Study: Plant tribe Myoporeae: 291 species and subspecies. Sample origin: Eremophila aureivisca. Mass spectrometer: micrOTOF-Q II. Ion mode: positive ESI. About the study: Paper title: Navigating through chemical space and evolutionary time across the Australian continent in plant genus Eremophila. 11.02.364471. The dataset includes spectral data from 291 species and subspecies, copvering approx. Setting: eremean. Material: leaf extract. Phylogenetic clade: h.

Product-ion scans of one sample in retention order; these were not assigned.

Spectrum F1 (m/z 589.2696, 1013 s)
mz,intensity
589.278,70
571.260,7
469.225,14
405.173,4
382.171,12
381.168,42
285.076,5
273.075,17
261.113,9
209.117,16
192.110,12
191.107,100
163.114,5
147.043,22
145.102,6
91.053,6

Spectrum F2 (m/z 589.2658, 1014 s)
mz,intensity
571.267,6
470.227,5
469.221,14
405.175,4
382.170,11
381.168,43
285.074,6
273.077,18
261.112,12
209.117,18
192.109,11
191.106,100
147.043,20
145.100,10
91.054,7

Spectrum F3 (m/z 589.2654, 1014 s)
mz,intensity
571.271,8
470.221,7
469.217,14
451.209,4
382.172,13
381.170,44
285.073,7
273.076,16
261.113,9
209.119,20
192.110,11
191.106,100
173.095,5
163.110,5
147.043,16
145.100,6
91.053,8

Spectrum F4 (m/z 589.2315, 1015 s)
mz,intensity
571.263,7
470.224,5
469.221,15
382.170,10
381.169,44
285.074,6
273.075,13
261.112,8
209.116,18
192.109,10
191.107,100
173.094,5
163.110,5
147.045,16
145.101,5
91.054,5

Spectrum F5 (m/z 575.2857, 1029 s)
mz,intensity
558.306,6
557.290,10
464.202,13
463.211,18
445.192,11
437.230,7
420.235,6
419.214,16
391.167,8
382.171,15
381.350,7
381.169,46
343.156,13
285.073,7
273.079,11
261.110,13
195.141,18
191.151,6
179.170,10
179.140,6
178.161,9
178.127,6
177.127,66
160.118,17
159.206,7
159.117,100
149.129,10
148.049,8
147.115,18
147.042,55
133.101,11
119.092,12
117.066,7
105.068,11
91.053,11
81.069,12

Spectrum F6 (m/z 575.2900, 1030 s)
mz,intensity
557.281,10
539.274,20
464.223,7
463.218,26
455.234,7
445.196,13
420.242,6
407.206,6
405.169,6
382.174,14
381.162,58
343.150,15
299.169,7
285.221,7
285.074,10
274.066,7
273.074,22
261.208,7
261.107,22
259.094,6
195.133,10
179.138,10
177.127,70
160.121,8
159.119,100
150.138,7
149.138,10
147.116,8
147.045,33
133.101,9
131.098,7
119.083,16
117.070,14
91.052,6
85.065,19
81.073,10

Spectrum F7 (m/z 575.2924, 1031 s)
mz,intensity
575.298,87
558.261,7
539.270,14
463.217,20
455.245,7
445.202,11
437.222,11
419.239,11
382.171,15
381.212,30
381.165,67
343.159,15
285.074,15
273.123,9
273.077,9
261.106,8
259.090,12
195.136,11
178.130,7
177.195,8
177.127,62
161.124,8
160.117,8
159.118,100
149.130,24
148.115,8
147.117,13
147.044,46
133.100,14
129.855,7
119.083,16
118.070,9
117.069,9
105.070,12
91.056,10
85.067,18

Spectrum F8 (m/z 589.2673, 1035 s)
mz,intensity
572.270,19
571.242,21
525.266,11
470.209,19
469.228,76
451.218,19
443.236,24
428.258,12
425.245,17
299.196,13
273.078,34
261.111,15
242.186,13
209.177,12
209.118,30
192.112,12
191.107,100
147.044,55
145.099,15
139.047,14
109.118,13
91.052,12

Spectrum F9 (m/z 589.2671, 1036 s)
mz,intensity
572.273,13
571.263,27
471.224,11
470.225,25
469.224,97
451.220,11
445.237,6
443.240,18
434.202,6
432.729,6
425.272,6
425.220,11
405.207,9
382.219,7
381.168,28
285.069,10
274.073,12
273.079,37
261.147,17
261.109,11
215.149,8
209.117,23
192.112,17
191.105,100
173.096,11
163.111,6
161.081,6
148.044,19
147.044,73
91.054,13

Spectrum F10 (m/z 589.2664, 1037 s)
mz,intensity
573.272,4
572.273,10
571.269,27
554.266,5
553.260,4
526.246,4
525.256,6
471.220,5
470.223,40
469.217,93
452.204,11
451.211,13
445.274,7
444.248,7
443.241,26
434.242,5
433.215,8
425.230,6
405.186,10
382.247,4
382.172,7
381.163,21
285.083,8
275.080,4
274.087,7
273.075,35
261.108,9
210.127,5
209.169,5
209.114,31
192.106,13
191.106,94
148.050,8
147.043,100
145.101,7
91.051,9

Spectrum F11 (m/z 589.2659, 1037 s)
mz,intensity
572.269,8
571.266,25
553.264,5
525.257,6
471.221,6
470.223,36
469.222,100
463.209,4
452.232,4
451.281,6
451.208,14
444.249,8
443.242,18
433.187,4
425.221,7
405.201,8
391.146,4
382.171,7
381.171,21
285.080,7
274.115,5
273.077,28
261.111,5
259.091,6
209.118,26
192.106,15
191.106,70
163.108,4
148.046,10
147.118,6
147.045,62
145.103,7
91.054,7

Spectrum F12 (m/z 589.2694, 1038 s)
mz,intensity
589.278,100
572.271,5
571.267,12
553.257,3
525.264,3
471.236,3
470.223,20
469.221,60
451.204,7
444.241,4
443.243,7
433.211,2
425.228,4
405.207,3
382.176,3
381.170,11
273.074,13
261.105,3
209.117,12
192.107,4
191.107,30
163.115,3
148.045,6
147.043,44
145.102,3
91.054,3

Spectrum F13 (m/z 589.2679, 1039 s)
mz,intensity
572.272,12
571.266,26
553.254,8
525.257,9
470.224,36
469.218,100
452.197,5
451.211,14
444.223,6
443.239,12
433.197,5
425.229,10
407.217,4
405.188,9
382.166,6
381.166,17
285.070,4
274.079,5
273.074,32
261.113,9
210.119,4
209.118,15
192.106,12
191.108,92
173.090,4
148.050,6
147.112,5
147.044,85
91.054,5

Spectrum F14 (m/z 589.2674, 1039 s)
mz,intensity
572.265,7
571.264,19
553.249,7
526.280,4
525.265,7
471.230,6
470.226,33
469.220,100
452.206,4
451.214,13
444.238,6
443.230,12
433.199,7
425.230,7
405.199,6
382.187,4
381.168,16
285.079,5
274.080,6
273.073,28
261.113,6
209.119,24
192.109,9
191.108,81
163.111,6
148.050,5
147.044,79
145.100,5

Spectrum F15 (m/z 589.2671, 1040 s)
mz,intensity
589.276,100
572.317,2
572.268,2
571.270,7
525.258,3
471.241,2
470.225,12
469.224,44
452.216,2
451.210,2
443.246,7
433.199,2
425.233,4
407.218,2
405.218,3
381.176,8
285.076,2
274.082,2
273.074,11
261.112,3
209.115,10
192.111,5
191.107,41
173.096,2
148.048,3
147.114,2
147.044,30
145.103,3
91.054,2

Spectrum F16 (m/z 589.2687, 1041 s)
mz,intensity
589.275,100
572.279,3
571.267,6
525.259,2
471.224,2
470.225,11
469.219,36
451.206,4
443.293,2
443.235,6
433.205,1
425.225,3
405.192,2
382.170,2
381.167,6
285.076,2
274.078,4
273.075,15
261.109,2
210.120,2
209.116,9
192.108,4
191.106,37
173.098,2
148.046,2
147.044,24
145.101,3
91.052,3

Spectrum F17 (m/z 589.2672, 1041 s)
mz,intensity
572.263,5
571.268,14
553.255,4
525.253,6
470.223,30
469.220,94
452.215,8
451.215,13
443.287,5
443.238,7
433.198,6
425.232,7
405.205,8
382.161,5
381.167,23
285.075,6
274.075,5
273.074,32
261.110,8
210.121,4
209.116,27
192.110,16
191.106,100
173.097,6
163.111,6
148.046,7
147.114,8
147.044,61
145.102,5
105.067,4
91.055,5

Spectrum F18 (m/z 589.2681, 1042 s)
mz,intensity
572.263,5
571.336,6
571.264,9
553.249,6
525.266,4
471.230,5
470.227,22
469.223,83
451.211,7
443.239,9
425.237,7
405.191,8
382.179,5
381.168,20
285.079,4
274.079,7
273.075,34
210.116,5
209.115,25
192.110,14
191.106,100
163.112,5
148.047,5
147.044,48
145.102,8

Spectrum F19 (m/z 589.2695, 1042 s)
mz,intensity
589.276,100
572.266,2
571.271,6
553.254,2
470.292,2
470.223,9
469.222,27
451.209,4
443.236,4
433.203,2
425.238,2
405.208,2
381.167,7
285.081,2
274.076,2
273.075,14
261.113,4
209.114,10
192.109,4
191.106,39
173.099,2
163.108,3
148.045,2
147.044,16
145.102,5
91.054,3

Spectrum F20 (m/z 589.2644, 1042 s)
mz,intensity
571.262,15
553.258,4
525.267,5
470.220,24
469.223,74
451.208,6
443.243,10
425.231,7
405.204,7
382.173,8
381.168,29
285.074,5
274.081,6
273.074,40
261.113,10
210.116,4
209.118,32
192.111,14
191.107,100
173.096,6
163.106,5
148.046,4
147.114,8
147.044,49
145.104,10
91.054,9

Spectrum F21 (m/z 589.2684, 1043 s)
mz,intensity
589.277,100
572.263,3
571.269,5
525.248,3
471.231,2
470.227,6
469.220,24
451.222,2
443.243,3
425.236,2
382.171,2
381.164,10
285.077,2
273.075,14
261.115,3
210.121,2
209.118,10
192.110,5
191.105,39
163.110,2
148.043,2
147.113,2
147.043,18
145.097,3
105.067,2
91.053,4

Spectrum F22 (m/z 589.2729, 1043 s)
mz,intensity
589.277,100
572.263,2
571.266,6
553.252,2
525.273,2
470.228,8
469.217,23
451.218,4
443.231,2
425.230,2
405.192,4
382.173,3
381.168,12
285.075,3
274.079,4
273.077,14
261.116,2
210.117,2
209.117,15
192.110,6
191.106,47
173.093,3
147.045,15
145.103,3
105.068,3

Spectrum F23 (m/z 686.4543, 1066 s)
mz,intensity
607.494,6
525.353,6
351.216,6
336.231,7
335.220,23
334.190,6
333.214,6
331.182,6
318.211,7
317.212,18
299.199,15
255.211,7
210.121,9
209.116,100
208.094,6
195.133,8
193.119,10
192.113,8
191.107,54
163.113,6
121.100,6
105.068,7

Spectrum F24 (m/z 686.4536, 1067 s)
mz,intensity
669.447,7
651.408,7
635.467,5
618.426,6
337.224,4
336.279,5
335.264,7
335.220,14
333.213,6
319.222,7
318.210,7
317.208,21
316.187,5
315.187,9
299.194,9
289.231,5
287.285,4
210.120,11
209.116,100
191.107,29
173.113,5
163.115,4
145.101,4
108.881,5
89.055,8

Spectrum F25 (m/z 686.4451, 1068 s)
mz,intensity
336.225,5
335.227,11
333.224,5
318.206,8
317.210,19
315.195,6
299.184,6
297.204,5
289.218,6
271.204,5
210.194,5
210.119,8
209.117,100
191.106,39
177.118,4
167.072,4
147.114,8
109.096,6
91.053,7

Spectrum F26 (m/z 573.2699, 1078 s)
mz,intensity
557.268,11
556.294,12
555.261,12
463.207,8
455.238,7
454.231,16
453.222,50
435.206,10
427.248,15
406.172,8
405.168,22
392.152,9
382.159,16
381.169,100
379.170,11
301.211,8
286.077,11
285.100,8
273.078,39
265.190,8
261.112,23
194.123,16
193.169,7
193.119,85
177.117,8
176.119,21
175.112,77
157.100,15
149.099,8
148.043,10
147.117,42
147.043,91
145.103,7
133.098,8
105.068,17
91.055,28

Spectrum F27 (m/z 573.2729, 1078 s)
mz,intensity
555.260,10
463.204,13
454.234,10
453.229,42
436.264,7
435.276,13
435.220,12
427.243,21
405.151,7
393.203,7
382.171,41
381.176,90
380.145,8
379.195,9
379.150,11
285.109,11
274.100,7
273.074,41
261.107,22
194.124,16
193.122,88
183.019,7
176.116,13
175.111,79
161.114,7
157.102,9
153.031,7
149.091,11
148.050,11
147.116,38
147.044,100
145.097,13
109.100,7
105.068,19
91.055,38
83.050,7

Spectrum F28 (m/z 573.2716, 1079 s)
mz,intensity
556.281,11
555.283,11
454.229,18
453.232,44
437.209,8
436.220,6
435.218,21
427.274,9
405.171,11
391.160,8
389.214,7
382.171,49
381.170,100
379.144,7
286.099,8
285.118,13
285.077,19
274.071,9
273.075,34
262.125,7
261.167,7
261.115,18
259.091,7
194.125,21
193.122,88
176.115,9
175.111,91
157.103,12
148.046,10
147.120,20
147.044,84
133.104,8
131.086,11
123.120,7
105.073,16
91.055,58

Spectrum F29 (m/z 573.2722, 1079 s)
mz,intensity
557.343,7
555.389,6
555.265,21
454.224,28
453.226,45
435.211,18
427.386,6
406.167,7
405.158,12
383.174,9
382.172,19
381.167,79
380.202,5
379.150,9
285.107,12
285.075,12
274.074,8
273.074,34
262.117,6
261.107,18
194.125,14
193.122,100
176.120,15
175.111,79
165.021,6
163.110,6
157.100,13
149.091,5
148.113,9
147.120,27
147.043,81
145.097,6
131.082,15
119.083,7
105.069,15
91.053,25

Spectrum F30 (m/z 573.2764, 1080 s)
mz,intensity
573.280,100
557.282,5
556.277,5
555.286,11
463.241,5
454.219,10
453.225,37
436.228,7
435.209,11
429.277,5
428.343,4
427.249,6
407.224,4
405.164,7
382.178,11
381.166,67
379.163,6
285.173,4
285.075,13
274.076,10
273.077,30
261.110,35
259.102,6
194.130,8
193.121,72
175.112,77
165.125,5
157.101,9
148.052,8
147.117,21
147.044,74
133.104,4
133.059,4
105.071,8
101.059,4
91.052,27

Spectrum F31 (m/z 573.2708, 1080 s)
mz,intensity
556.274,15
555.267,8
454.240,20
453.225,59
436.200,8
435.214,11
428.254,7
427.243,16
419.154,7
405.183,8
383.182,7
382.170,23
381.170,88
343.171,7
285.073,20
274.086,8
273.076,45
261.109,39
259.102,7
194.130,17
193.122,100
176.116,10
175.110,92
173.998,6
165.123,15
149.098,7
148.118,10
148.044,10
147.116,32
147.044,71
145.097,12
133.100,6
131.083,7
109.101,8
105.071,21
91.054,40

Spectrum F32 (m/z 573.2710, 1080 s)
mz,intensity
573.278,100
556.258,6
555.265,18
455.239,5
454.228,12
453.232,40
436.276,6
436.225,8
435.212,11
428.256,12
427.246,8
405.183,6
382.223,10
382.171,18
381.165,73
379.147,6
301.205,6
286.074,6
285.076,9
274.078,9
273.081,26
262.129,6
261.111,20
259.085,6
229.219,5
194.127,11
193.123,65
176.113,8
175.111,55
163.142,6
147.117,37
147.043,64
145.101,9
133.104,9
105.069,10
91.056,27

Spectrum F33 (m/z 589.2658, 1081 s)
mz,intensity
572.948,5
572.261,12
571.267,26
554.261,6
553.265,16
526.264,6
525.260,14
502.495,5
484.525,6
471.226,8
470.226,35
469.220,100
451.209,12
433.259,5
427.215,4
419.180,5
407.212,5
406.231,5
405.249,6
405.193,11
391.155,7
379.348,5
379.147,6
347.145,6
311.114,5
285.076,7
281.186,5
209.124,6
191.100,8
147.115,5
147.042,36
93.064,4

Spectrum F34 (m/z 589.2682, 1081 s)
mz,intensity
573.262,4
572.266,10
571.261,27
554.258,7
553.251,14
526.325,4
526.252,5
525.263,17
471.208,9
470.220,30
469.220,100
463.249,7
451.212,14
445.227,5
444.333,4
433.188,6
426.224,4
423.226,5
407.260,6
405.211,11
391.148,5
379.143,8
335.244,4
329.221,5
221.158,5
209.115,5
191.108,7
148.051,6
147.045,50
145.108,4

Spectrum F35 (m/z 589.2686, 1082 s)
mz,intensity
589.274,100
572.259,14
571.333,14
571.261,19
554.355,3
554.271,3
553.256,8
526.252,4
525.342,5
525.265,8
470.224,35
469.443,3
469.222,67
463.248,4
452.217,3
451.230,7
443.233,3
433.199,6
423.211,5
407.215,5
405.185,12
391.149,4
379.142,5
377.136,3
336.114,4
300.110,4
285.127,4
285.085,3
273.081,4
271.102,5
209.113,4
148.056,4
147.108,6
147.043,39
117.079,4
105.068,4

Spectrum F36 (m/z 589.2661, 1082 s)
mz,intensity
589.272,100
573.273,3
572.263,7
571.269,23
555.243,3
554.284,4
553.267,6
553.218,5
535.311,3
535.259,3
526.248,5
525.258,7
471.288,4
471.221,3
470.218,28
469.221,72
452.204,4
451.215,7
433.285,4
433.218,8
433.188,5
425.218,3
419.286,4
409.210,3
407.220,6
406.212,4
405.286,3
405.216,16
379.146,5
148.048,7
147.112,4
147.042,32
81.069,3

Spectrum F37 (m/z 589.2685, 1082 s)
mz,intensity
589.277,100
572.260,13
571.263,27
553.256,6
526.255,4
525.261,7
471.221,5
470.222,21
469.217,80
467.194,3
463.216,4
451.208,7
433.192,8
407.219,7
405.193,5
191.102,5
147.042,40

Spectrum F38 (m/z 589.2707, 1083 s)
mz,intensity
589.275,100
572.352,3
572.269,7
571.412,4
571.252,19
554.313,3
553.251,10
535.246,6
526.260,5
525.341,3
525.261,11
471.229,6
470.450,3
470.229,18
469.219,66
452.202,3
451.227,6
434.237,3
433.196,3
425.220,4
423.218,3
406.213,3
405.186,7
405.111,3
393.170,3
391.155,6
379.170,5
314.114,3
285.116,3
281.260,3
209.105,3
191.103,3
148.050,5
147.124,4
147.043,32

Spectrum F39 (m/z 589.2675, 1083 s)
mz,intensity
572.273,13
571.269,25
554.275,4
553.274,10
526.257,7
525.265,9
470.219,39
469.223,100
452.208,6
451.214,11
433.195,6
407.222,5
405.198,10
285.106,7
148.047,4
147.115,5
147.045,23

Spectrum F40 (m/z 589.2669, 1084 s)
mz,intensity
572.267,10
571.265,28
554.246,6
553.247,7
526.342,5
526.298,6
525.269,18
471.232,4
470.225,20
469.223,100
463.208,4
452.214,5
451.209,11
433.207,7
425.224,4
423.212,6
405.200,11
285.073,5
259.091,4
209.114,5
179.152,4
148.046,5
147.117,7
147.043,39
